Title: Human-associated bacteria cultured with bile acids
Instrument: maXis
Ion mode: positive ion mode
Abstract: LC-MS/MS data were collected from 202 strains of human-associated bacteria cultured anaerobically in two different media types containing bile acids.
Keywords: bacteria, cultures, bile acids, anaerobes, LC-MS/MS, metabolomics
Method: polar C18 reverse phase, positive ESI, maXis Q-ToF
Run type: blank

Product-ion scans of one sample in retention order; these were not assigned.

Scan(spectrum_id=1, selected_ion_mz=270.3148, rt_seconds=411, ms2=[
    (80.9447, 19),
    (102.1267, 82),
    (121.0797, 21),
    (131.0841, 18),
    (148.0913, 60),
    (149.1357, 39),
    (161.0985, 20),
    (167.1453, 20),
    (168.0182, 22),
    (172.0047, 16),
    (184.2056, 23),
    (186.2238, 320),
    (187.2300, 64),
    (203.8797, 28),
    (216.9098, 22),
    (227.0670, 23),
    (230.2471, 23),
    (250.1604, 27),
    (253.0864, 27),
    (253.1304, 19),
    (254.2502, 20),
    (270.3176, 999)
])

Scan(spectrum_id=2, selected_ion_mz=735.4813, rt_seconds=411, ms2=[
    (117.9646, 61),
    (124.9957, 77),
    (127.9785, 61),
    (144.9858, 104),
    (147.9849, 51),
    (184.0748, 999),
    (185.0811, 60),
    (224.2033, 70),
    (226.9499, 75),
    (244.8469, 63),
    (245.1386, 61),
    (256.9575, 54),
    (274.9930, 68),
    (329.8293, 49),
    (345.1658, 70),
    (466.0262, 51),
    (477.3525, 58),
    (543.0007, 82),
    (571.4473, 49),
    (657.9504, 51),
    (668.6259, 54),
    (674.4891, 78)
])

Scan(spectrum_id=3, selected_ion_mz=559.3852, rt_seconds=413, ms2=[
    (80.9480, 113),
    (90.9738, 59),
    (115.0557, 56),
    (149.0222, 75),
    (171.0315, 62),
    (183.1152, 64),
    (228.9447, 90),
    (242.8456, 131),
    (254.1028, 57),
    (272.1273, 61),
    (282.2831, 66),
    (285.2748, 62),
    (311.3039, 90),
    (335.1953, 61),
    (378.9138, 71),
    (469.1470, 56),
    (500.2032, 67),
    (515.1979, 57),
    (529.5089, 56),
    (557.4046, 89),
    (557.4818, 57),
    (559.3831, 999)
])

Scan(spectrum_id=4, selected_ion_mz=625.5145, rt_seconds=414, ms2=[
    (270.2085, 24),
    (331.9551, 20),
    (393.9731, 37),
    (413.9743, 28),
    (455.9860, 33),
    (475.9957, 25),
    (477.9913, 54),
    (540.0091, 133),
    (541.0156, 31),
    (558.0145, 36),
    (622.0286, 999),
    (623.0313, 225)
])

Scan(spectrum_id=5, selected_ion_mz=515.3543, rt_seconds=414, ms2=[
    (80.9470, 104),
    (135.9690, 65),
    (144.9046, 63),
    (161.0173, 75),
    (166.1612, 68),
    (176.0298, 113),
    (179.9534, 97),
    (184.8910, 97),
    (196.9580, 92),
    (213.0616, 89),
    (230.0250, 75),
    (240.9156, 116),
    (256.2631, 261),
    (282.8296, 68),
    (311.2918, 85),
    (395.8925, 65),
    (419.2706, 68),
    (461.2904, 70),
    (469.2890, 75),
    (512.4958, 82),
    (513.3286, 67),
    (515.3540, 999)
])

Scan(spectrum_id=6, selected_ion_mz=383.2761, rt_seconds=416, ms2=[
    (78.9841, 91),
    (79.0555, 70),
    (83.0567, 95),
    (94.0251, 75),
    (97.1014, 83),
    (109.1031, 79),
    (113.0427, 95),
    (115.9641, 77),
    (137.0302, 81),
    (148.9315, 77),
    (149.1326, 145),
    (157.9760, 77),
    (159.9659, 72),
    (165.0846, 77),
    (184.8906, 70),
    (195.0492, 77),
    (234.9682, 70),
    (247.0794, 70),
    (279.0822, 105),
    (340.3571, 70),
    (381.3053, 75),
    (383.2753, 999)
])

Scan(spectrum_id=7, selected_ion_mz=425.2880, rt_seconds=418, ms2=[
    (85.0679, 87),
    (90.9743, 123),
    (113.0635, 136),
    (123.0429, 126),
    (131.0528, 85),
    (139.1131, 147),
    (159.0252, 115),
    (185.8908, 112),
    (195.0300, 112),
    (233.0133, 90),
    (237.1136, 87),
    (270.9422, 126),
    (272.9940, 158),
    (294.9959, 120),
    (297.1742, 120),
    (301.1617, 93),
    (315.1246, 388),
    (333.2824, 76),
    (383.1560, 76),
    (405.0027, 115),
    (423.2672, 123),
    (425.2913, 999)
])

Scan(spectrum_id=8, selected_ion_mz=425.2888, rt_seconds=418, ms2=[
    (95.0837, 104),
    (118.9669, 110),
    (134.9935, 128),
    (135.0340, 149),
    (135.1246, 158),
    (155.0361, 104),
    (158.9628, 140),
    (191.1758, 110),
    (200.9511, 149),
    (218.9887, 113),
    (222.9726, 155),
    (225.2528, 104),
    (226.9510, 104),
    (264.1267, 104),
    (300.9283, 149),
    (315.1408, 104),
    (369.0397, 143),
    (381.4207, 137),
    (382.0312, 165),
    (401.1420, 149),
    (407.3235, 122),
    (425.2837, 999)
])

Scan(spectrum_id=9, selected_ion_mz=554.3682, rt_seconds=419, ms2=[
    (87.0412, 107),
    (87.0552, 119),
    (119.0817, 100),
    (178.0891, 98),
    (184.8934, 129),
    (211.0951, 112),
    (216.9219, 107),
    (224.0671, 100),
    (226.9508, 234),
    (282.3371, 150),
    (283.2661, 315),
    (300.7484, 98),
    (301.2138, 107),
    (311.2961, 892),
    (327.0818, 102),
    (355.0707, 131),
    (357.0703, 98),
    (372.0865, 117),
    (518.4891, 131),
    (522.3605, 124),
    (551.6316, 286),
    (554.3676, 999)
])

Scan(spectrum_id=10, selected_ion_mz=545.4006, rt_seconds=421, ms2=[
    (80.9474, 121),
    (82.9480, 43),
    (90.9775, 115),
    (155.0093, 57),
    (173.1017, 62),
    (184.8860, 56),
    (203.0662, 61),
    (211.0977, 46),
    (219.0051, 61),
    (240.9060, 46),
    (282.8111, 53),
    (289.0186, 50),
    (291.9207, 67),
    (294.8752, 98),
    (304.1406, 50),
    (351.2860, 48),
    (358.3077, 44),
    (401.2992, 53),
    (403.9875, 57),
    (405.1837, 56),
    (543.3907, 79),
    (545.4006, 999)
])

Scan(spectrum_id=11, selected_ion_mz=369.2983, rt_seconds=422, ms2=[
    (81.0697, 54),
    (82.9445, 48),
    (101.0599, 57),
    (105.0670, 56),
    (150.9445, 55),
    (165.0643, 48),
    (172.0545, 48),
    (175.0343, 48),
    (184.8858, 116),
    (187.0797, 72),
    (202.9023, 69),
    (205.0801, 59),
    (217.1976, 53),
    (224.9128, 43),
    (243.0211, 59),
    (250.9671, 43),
    (267.0039, 67),
    (282.0325, 45),
    (285.0060, 53),
    (299.0607, 43),
    (307.1534, 47),
    (369.2987, 999)
])

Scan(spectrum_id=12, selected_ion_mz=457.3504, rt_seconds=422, ms2=[
    (80.9484, 23),
    (90.9761, 29),
    (123.0433, 33),
    (149.0610, 29),
    (154.0387, 33),
    (158.9679, 29),
    (174.9897, 24),
    (184.8891, 174),
    (184.9789, 25),
    (198.0176, 18),
    (210.1750, 35),
    (221.9237, 26),
    (291.9444, 19),
    (310.0061, 26),
    (319.2422, 30),
    (329.0803, 25),
    (347.7929, 20),
    (423.2185, 25),
    (455.2474, 35),
    (455.2811, 91),
    (455.3277, 50),
    (457.3500, 999)
])

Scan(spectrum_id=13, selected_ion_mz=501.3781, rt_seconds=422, ms2=[
    (90.9769, 143),
    (91.9806, 42),
    (126.0592, 53),
    (150.0183, 46),
    (158.9668, 234),
    (190.0462, 45),
    (205.1230, 59),
    (223.0624, 66),
    (226.9509, 72),
    (228.9566, 39),
    (252.8727, 108),
    (287.8221, 52),
    (289.1164, 39),
    (317.0431, 38),
    (364.9753, 49),
    (399.3159, 76),
    (425.3432, 55),
    (471.3234, 38),
    (498.4061, 50),
    (499.3155, 51),
    (499.3681, 118),
    (501.3735, 999)
])
